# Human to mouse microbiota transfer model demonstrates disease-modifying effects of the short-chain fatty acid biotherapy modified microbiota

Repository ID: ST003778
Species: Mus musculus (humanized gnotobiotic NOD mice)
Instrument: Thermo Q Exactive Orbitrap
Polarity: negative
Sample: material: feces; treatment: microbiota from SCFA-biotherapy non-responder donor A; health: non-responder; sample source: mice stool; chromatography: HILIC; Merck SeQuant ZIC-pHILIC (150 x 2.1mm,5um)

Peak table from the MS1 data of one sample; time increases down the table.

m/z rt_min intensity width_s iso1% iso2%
392.1816 5.33 3.7e5 29 - -
298.1158 5.33 2.8e5 24 - -
504.3404 5.33 2.7e5 22 - -
312.1581 5.33 2.5e5 6 - -
340.1030 5.33 2.3e5 8 - -
424.2467 5.35 6.1e5 31 - -
205.1597 5.35 4.1e5 27 - -
637.3081 5.35 3.0e5 9 - -
323.1616 5.35 2.4e5 10 - -
302.1721 5.36 7.1e5 36 - -
332.1143 5.36 4.4e5 44 - -
409.1909 5.36 3.5e5 19 - -
390.1193 5.36 2.8e5 9 - -
619.2968 5.36 2.8e5 5 - -
229.1082 5.38 2.9e5 54 - -
501.3575 5.38 2.9e5 24 - -
331.1193 5.38 2.8e5 7 - -
409.1616 5.38 2.7e5 8 - -
229.1194 5.38 2.7e5 8 - -
379.1515 5.38 2.5e5 9 - -
284.6478 5.39 3.7e5 18 - -
606.4086 5.41 5.0e5 53 - -
517.3527 5.41 3.3e5 29 - -
346.1298 5.41 2.6e5 10 - -
374.0886 5.41 2.6e5 10 - -
365.1958 5.41 2.5e5 7 - -
434.1451 5.41 2.2e5 8 - -
377.2905 5.42 3.0e5 19 - -
569.3018 5.42 2.8e5 6 - -
410.2270 5.42 2.7e5 12 - -
235.0273 5.42 2.2e5 6 - -
287.0569 5.44 6.7e5 32 - -
335.1258 5.44 2.6e5 8 - -
287.1872 5.45 1.2e6 59 - -
114.0685 5.45 3.9e5 17 - -
257.1143 5.45 2.8e5 14 - -
314.2087 5.45 2.6e5 17 - -
338.0890 5.47 3.2e5 41 - -
490.3613 5.48 1.0e6 66 - -
299.1286 5.48 5.5e5 58 - -
239.1125 5.48 2.8e5 16 - -
364.1401 5.50 3.3e5 52 - -
359.0769 5.50 2.6e5 42 - -
125.8997 5.51 4.3e5 79 - -
215.1291 5.51 3.7e5 60 - -
609.1459 5.51 3.3e5 15 - -
288.1554 5.51 2.9e5 13 - -
327.1574 5.51 2.7e5 15 - -
383.0979 5.51 2.5e5 7 - -
362.0894 5.51 2.2e5 9 - -
352.1040 5.53 3.5e5 57 - -
187.0975 5.53 2.4e5 8 - -
94.9805 5.54 1.4e6 137 - -
431.0973 5.54 3.7e5 27 - -
326.1243 5.54 3.7e5 65 - -
199.0979 5.54 2.3e5 5 - -
291.6454 5.56 3.5e5 33 - -
232.0282 5.56 3.1e5 9 - -
315.0987 5.56 2.8e5 15 - -
375.2750 5.56 2.3e5 5 - -
233.0460 5.57 2.5e5 55 - -
369.1184 5.57 2.3e5 6 - -
321.0617 5.59 3.0e5 34 - -
279.0514 5.60 4.6e5 61 - -
299.0563 5.60 3.4e5 55 - -
278.0671 5.60 2.7e5 8 - -
511.1239 5.62 4.3e5 33 - -
481.1133 5.62 3.2e5 36 - -
273.0976 5.63 3.8e5 61 - -
121.0658 5.63 2.4e5 11 - -
258.0851 5.65 7.1e5 96 - -
123.9020 5.65 7.0e5 53 - -
363.1087 5.65 3.7e5 15 - -
321.1462 5.65 2.7e5 5 - -
272.0931 5.66 8.7e5 25 - -
305.1250 5.66 5.2e5 10 - -
319.1302 5.66 3.3e5 28 - -
167.0201 5.66 3.2e5 32 - -
116.0505 5.66 2.4e5 8 - -
251.0920 5.66 2.4e5 11 - -
261.1264 5.68 6.7e5 10 - -
334.1290 5.68 2.6e5 16 - -
327.1813 5.68 2.3e5 5 - -
485.2210 5.69 4.7e5 27 - -
433.1134 5.69 3.3e5 21 - -
203.1288 5.71 1.2e6 14 - -
330.2033 5.71 5.2e5 19 - -
458.2753 5.71 4.7e5 37 - -
324.1572 5.71 4.2e5 16 - -
365.2331 5.71 3.7e5 45 - -
305.1051 5.71 3.3e5 11 - -
301.0741 5.71 3.1e5 32 - -
392.1357 5.71 2.9e5 26 - -
374.0885 5.71 2.5e5 7 - -
411.2377 5.71 2.4e5 8 - -
301.1444 5.73 1.9e6 34 22 -
381.1916 5.73 5.1e5 16 - -
263.1403 5.73 4.4e5 28 - -
393.1929 5.73 3.9e5 18 - -
637.3081 5.73 3.9e5 26 - -
138.0560 5.73 3.6e5 32 - -
378.0914 5.73 3.5e5 7 - -
216.0878 5.73 3.4e5 32 - -
315.1816 5.73 2.9e5 16 - -
338.0703 5.73 2.9e5 9 - -
392.0989 5.73 2.8e5 7 - -
169.0982 5.73 2.8e5 27 - -
235.0815 5.73 2.4e5 8 - -
229.1556 5.74 2.1e6 13 15 -
267.0511 5.74 1.4e6 76 - -
115.0763 5.74 1.2e6 12 - -
209.0819 5.74 1.1e6 25 - -
196.0938 5.74 7.5e5 13 - -
257.1387 5.74 4.7e5 25 - -
297.0617 5.74 4.6e5 65 - -
292.1190 5.74 3.8e5 31 - -
216.0335 5.74 3.5e5 23 - -
323.1411 5.74 3.4e5 27 - -
309.0617 5.74 3.0e5 25 - -
265.0363 5.74 2.7e5 35 - -
247.0821 5.74 2.4e5 6 - -
352.1392 5.74 2.3e5 33 - -
129.0557 5.76 1.7e6 13 - -
300.1928 5.76 6.9e5 23 - -
183.0662 5.76 4.8e5 79 - -
215.0926 5.76 3.6e5 35 - -
369.1918 5.76 3.5e5 13 - -
408.1300 5.76 3.5e5 51 - -
314.0677 5.76 3.2e5 28 - -
547.2774 5.76 3.2e5 15 - -
319.0809 5.76 2.9e5 9 - -
351.0721 5.76 2.9e5 15 - -
271.0603 5.76 2.3e5 14 - -
185.0819 5.76 2.3e5 16 - -
387.1073 5.76 2.3e5 8 - -
253.0718 5.77 2.3e6 84 - -
303.0902 5.77 1.7e6 11 - -
255.0663 5.77 1.2e6 63 - -
285.0624 5.77 8.1e5 39 - -
256.0823 5.77 6.1e5 75 - -
327.1065 5.77 4.6e5 42 - -
180.0667 5.77 4.1e5 77 - -
380.1006 5.77 3.6e5 55 - -
239.0925 5.77 3.3e5 46 - -
346.0935 5.77 3.1e5 28 - -
231.0874 5.77 3.1e5 35 - -
116.9070 5.77 3.0e5 25 - -
206.0819 5.77 2.7e5 12 - -
287.1284 5.77 2.6e5 9 - -
281.1391 5.77 2.5e5 9 - -
89.0244 5.77 2.3e5 6 - -
568.3030 5.77 2.3e5 7 - -
179.0348 5.79 1.5e6 31 - -
243.0513 5.79 4.9e5 34 - -
137.0607 5.79 4.6e5 79 - -
301.0566 5.79 4.3e5 38 - -
390.1670 5.79 3.4e5 15 - -
383.0978 5.79 3.1e5 26 - -
199.0976 5.79 3.0e5 27 - -
118.9040 5.79 2.9e5 15 - -
221.0826 5.79 2.8e5 9 - -
393.2859 5.79 2.6e5 18 - -
121.0658 5.79 2.3e5 19 - -
250.0721 5.80 1.6e6 76 13 -
322.1280 5.80 6.6e5 25 - -
286.0930 5.80 3.7e5 76 - -
361.1402 5.80 3.4e5 19 - -
268.1191 5.80 3.2e5 24 - -
249.0424 5.80 3.0e5 31 - -
137.0244 5.80 2.5e5 18 - -
141.0557 5.80 2.2e5 12 - -
247.1196 5.82 7.5e5 35 - -
379.1511 5.82 3.1e5 7 - -
308.0769 5.82 3.0e5 18 - -
358.0940 5.82 2.6e5 17 - -
434.1450 5.82 2.4e5 33 - -
213.0769 5.83 7.3e5 91 - -
103.0400 5.83 6.9e5 57 - -
235.1184 5.83 4.1e5 39 - -
298.1419 5.83 3.8e5 35 - -
250.1082 5.83 3.4e5 39 - -
153.0193 5.83 3.1e5 59 - -
389.1641 5.83 2.7e5 23 - -
410.1454 5.83 2.6e5 15 - -
310.1292 5.83 2.5e5 6 - -
255.1352 5.83 2.4e5 10 - -
450.1410 5.83 2.4e5 11 - -
256.0651 5.85 1.9e6 10 - -
395.0980 5.85 1.3e6 93 - -
265.0917 5.85 8.2e5 57 - -
194.0782 5.85 5.5e5 17 - -
380.1340 5.85 5.2e5 91 - -
485.2218 5.85 4.8e5 6 - -
390.1191 5.85 3.8e5 33 - -
229.1194 5.85 3.6e5 14 - -
443.2277 5.85 3.4e5 19 - -
316.1873 5.85 3.3e5 20 - -
149.0607 5.85 3.0e5 47 - -
238.0440 5.85 2.9e5 13 - -
363.1794 5.85 2.7e5 15 - -
